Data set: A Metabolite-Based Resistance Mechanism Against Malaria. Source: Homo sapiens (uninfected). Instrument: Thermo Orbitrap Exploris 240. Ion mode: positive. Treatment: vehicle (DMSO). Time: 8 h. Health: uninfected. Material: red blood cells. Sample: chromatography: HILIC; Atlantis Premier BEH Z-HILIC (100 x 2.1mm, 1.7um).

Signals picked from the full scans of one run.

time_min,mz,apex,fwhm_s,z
4.93,137.0708,3.5e5,17,-
4.93,787.2745,1.8e5,15,1
4.93,145.0493,1.3e5,6,-
4.93,131.0490,1.1e5,14,-
4.93,100.1118,1.1e5,6,-
4.93,173.1031,6.5e4,12,-
4.95,204.1139,3.5e5,9,-
4.95,365.1274,1.4e5,50,1
4.95,64.0157,1.1e5,17,-
4.95,663.4527,7.0e4,22,-
4.95,260.1060,5.3e4,20,-
4.96,171.1029,4.6e5,16,-
4.96,76.0392,3.7e5,12,-
4.96,495.3422,1.1e5,19,-
4.96,61.0476,9.9e4,20,-
4.96,681.4827,7.4e4,6,-
4.96,103.0540,5.5e4,14,-
4.98,204.1108,2.6e5,7,-
4.98,224.1280,1.4e5,19,-
4.98,168.0903,1.0e5,18,-
4.98,205.1322,1.0e5,9,-
4.98,172.1110,9.0e4,18,-
4.98,155.0797,7.4e4,16,-
4.98,125.0974,5.9e4,13,-
5.01,205.1197,5.6e5,9,-
5.01,619.1628,1.5e5,36,-
5.01,353.1002,6.1e4,12,-
5.01,615.1837,6.0e4,36,-
5.02,60.0443,4.9e5,17,-
5.02,120.1017,1.1e5,45,-
5.02,190.1435,7.2e4,19,-
5.04,132.0988,2.4e5,10,-
5.04,166.1337,6.3e4,9,-
5.04,819.2910,5.6e4,28,-
5.06,85.0283,3.3e5,18,-
5.07,145.0494,2.3e5,22,-
5.07,170.0962,5.5e4,18,-
5.09,89.0708,5.4e5,7,-
5.09,204.1076,1.9e5,6,-
5.09,204.1398,1.7e5,6,-
5.09,462.3612,7.3e4,16,-
5.10,83.0602,2.4e5,29,-
5.10,133.1078,7.4e4,9,-
5.12,158.1174,5.4e5,20,1
5.12,204.1622,1.8e5,12,-
5.12,769.2515,5.9e4,18,-
5.13,748.2733,3.0e5,18,-
5.13,133.0988,2.0e5,16,-
5.13,85.0277,1.9e5,17,-
5.13,85.0267,1.2e5,22,-
5.13,204.0455,9.8e4,17,-
5.13,182.1286,9.6e4,15,-
5.13,204.1529,5.4e4,14,-
5.15,168.0687,1.1e5,33,-
5.15,319.1159,1.1e5,10,-
5.15,198.1601,6.6e4,44,-
5.15,341.2430,6.2e4,38,-
5.15,279.0930,5.9e4,19,-
5.16,138.1155,2.9e5,15,-
5.16,461.3579,2.6e5,24,-
5.16,275.0533,8.9e4,18,-
5.16,257.0065,6.7e4,11,-
5.16,294.2271,6.2e4,13,-
5.16,681.4826,5.8e4,15,-
5.18,407.2382,2.2e5,14,1
5.18,754.2869,8.8e4,15,-
5.18,144.0654,5.5e4,28,-
5.19,794.5467,8.6e4,20,1
5.19,307.0437,7.6e4,14,-
5.19,102.0906,6.5e4,18,-
5.19,341.0978,6.3e4,11,-
5.19,132.1084,5.7e4,9,-
5.19,706.2187,5.6e4,18,-
5.19,225.1265,5.4e4,30,-
5.21,132.1052,3.0e5,7,-
5.21,212.1062,1.0e5,34,-
5.21,749.2759,9.3e4,19,-
5.21,204.0875,9.0e4,25,-
5.21,206.1231,5.8e4,11,-
5.22,204.1328,5.5e5,8,-
5.22,132.1070,1.5e5,5,-
5.22,204.1631,1.3e5,12,-
5.22,204.1056,1.3e5,7,-
5.22,173.1282,8.4e4,14,-
5.22,319.2224,6.2e4,18,-
5.22,383.1381,5.8e4,18,-
5.24,243.1701,1.1e5,26,-
5.24,298.2737,6.4e4,14,-
5.24,397.1537,6.3e4,7,-
5.24,294.1557,5.4e4,13,-
5.26,204.1343,2.6e5,27,-
5.26,700.1369,6.7e4,28,-
5.26,288.2530,6.4e4,36,-
5.27,243.2792,7.7e4,33,-
5.29,60.0443,3.6e5,13,-
5.30,144.1017,4.7e5,4,-
5.30,204.1403,1.3e5,12,-
5.30,242.0788,1.2e5,16,-
5.30,707.4900,8.9e4,14,1
5.30,226.1048,6.2e4,21,-
